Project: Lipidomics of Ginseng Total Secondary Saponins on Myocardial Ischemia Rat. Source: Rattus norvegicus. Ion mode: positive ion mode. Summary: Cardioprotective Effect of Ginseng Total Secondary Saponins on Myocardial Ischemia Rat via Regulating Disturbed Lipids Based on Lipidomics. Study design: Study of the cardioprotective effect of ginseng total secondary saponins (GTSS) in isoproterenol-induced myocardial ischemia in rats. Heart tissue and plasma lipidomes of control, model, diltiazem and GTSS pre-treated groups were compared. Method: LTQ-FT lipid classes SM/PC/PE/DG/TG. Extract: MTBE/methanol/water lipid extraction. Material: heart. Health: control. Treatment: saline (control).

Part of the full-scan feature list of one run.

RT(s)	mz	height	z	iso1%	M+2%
882	863.691	3.4e4	-	-	-
882	931.729	2.9e4	-	-	-
882	702.497	2.1e4	-	-	-
882	786.600	1.0e4	-	-	-
882	590.237	8.1e3	-	-	-
883	970.786	8.0e3	-	-	-
886	794.601	7.5e3	-	-	-
889	920.770	7.8e4	1	78	22
889	696.538	1.9e4	-	-	-
889	941.699	1.8e4	1	77	-
892	818.723	1.2e5	1	52	15
892	679.511	1.2e5	1	46	-
892	792.707	5.8e4	1	53	-
892	865.667	2.8e4	-	-	-
892	849.693	1.8e4	-	-	-
893	844.738	2.8e5	1	57	17
893	901.725	5.8e4	-	-	-
893	875.709	4.0e4	1	40	-
893	793.599	3.5e4	-	-	-
893	946.785	3.4e4	1	53	-
893	905.678	2.4e4	-	-	-
893	766.692	2.4e4	-	-	-
895	917.699	7.2e4	1	86	-
895	891.683	5.2e4	1	80	-
895	809.622	3.3e4	1	54	-
895	866.671	1.7e4	-	-	-
895	896.769	1.0e6	1	65	19
895	870.754	5.6e5	1	62	18
896	448.384	2.3e4	-	-	-
896	897.707	8.9e3	-	-	-
897	893.773	7.4e4	1	47	-
897	902.728	2.7e4	-	-	-
903	782.569	2.1e4	-	-	-
904	948.801	3.5e4	1	66	-
904	810.600	2.2e4	-	-	-
907	858.754	7.8e4	1	71	-
907	832.738	3.3e4	1	62	-
907	899.778	1.2e4	-	-	-
908	884.769	4.6e4	1	57	27
908	904.796	1.2e4	-	-	-
910	922.785	1.6e5	1	61	20
910	786.600	1.9e4	-	-	-
910	758.569	1.3e4	-	-	-
910	760.584	1.2e4	-	-	-
911	943.714	2.4e4	-	-	-
919	820.738	3.7e5	1	61	21
919	878.728	5.3e4	-	-	-
919	948.802	3.6e4	1	62	-
919	867.683	3.3e4	-	-	-
919	851.710	3.0e4	-	-	-
919	846.754	9.7e5	1	60	17
919	874.776	3.9e5	1	20	-
919	679.511	1.6e5	1	41	-
919	792.596	1.3e5	-	-	-
919	893.699	1.1e5	1	54	-
919	809.622	8.9e4	1	21	-
919	794.723	8.7e4	1	45	-
919	436.385	4.7e4	-	-	-
921	449.392	3.6e4	-	-	-
922	872.769	2.1e6	1	58	-
922	898.785	1.7e6	1	61	20
922	877.725	7.1e4	-	-	-
922	793.599	5.7e4	-	-	-
923	903.740	5.5e4	-	-	-
927	904.743	2.9e4	-	-	-
928	919.714	6.4e4	1	83	-
931	950.817	3.2e4	1	56	-
935	834.754	5.1e4	1	55	-
936	860.769	1.1e5	1	58	21
936	881.699	1.9e4	1	66	-
937	886.785	9.5e4	1	62	17
937	907.714	1.3e4	1	62	-
937	855.684	1.3e4	-	-	-
937	808.739	1.2e4	-	-	-
938	912.802	1.1e4	-	-	-
938	891.741	9.9e3	1	79	-
939	924.801	9.5e4	1	71	-
939	929.756	1.0e4	-	-	-
940	786.601	8.8e3	-	-	-
941	956.749	1.7e4	1	69	-
942	935.820	6.5e4	1	64	23
942	945.730	1.8e4	-	-	-
942	940.774	1.5e4	-	-	-
942	810.600	1.3e4	-	-	-
947	701.493	2.2e4	-	-	-
949	895.714	7.1e4	-	-	-
949	869.698	5.0e4	1	66	-
950	809.622	5.1e4	-	-	-
950	853.725	4.6e4	1	61	-
952	896.718	5.7e4	-	-	-
952	796.738	4.5e4	-	-	-
952	874.857	2.0e4	-	-	-
953	905.678	1.9e4	-	-	-
954	874.785	2.4e6	1	61	21
954	900.800	1.6e6	1	61	17
954	848.769	1.5e6	1	53	15
954	822.754	2.6e5	1	68	-
954	679.511	2.2e5	1	25	-
954	792.595	1.4e5	-	-	-
954	926.817	6.4e4	-	-	-
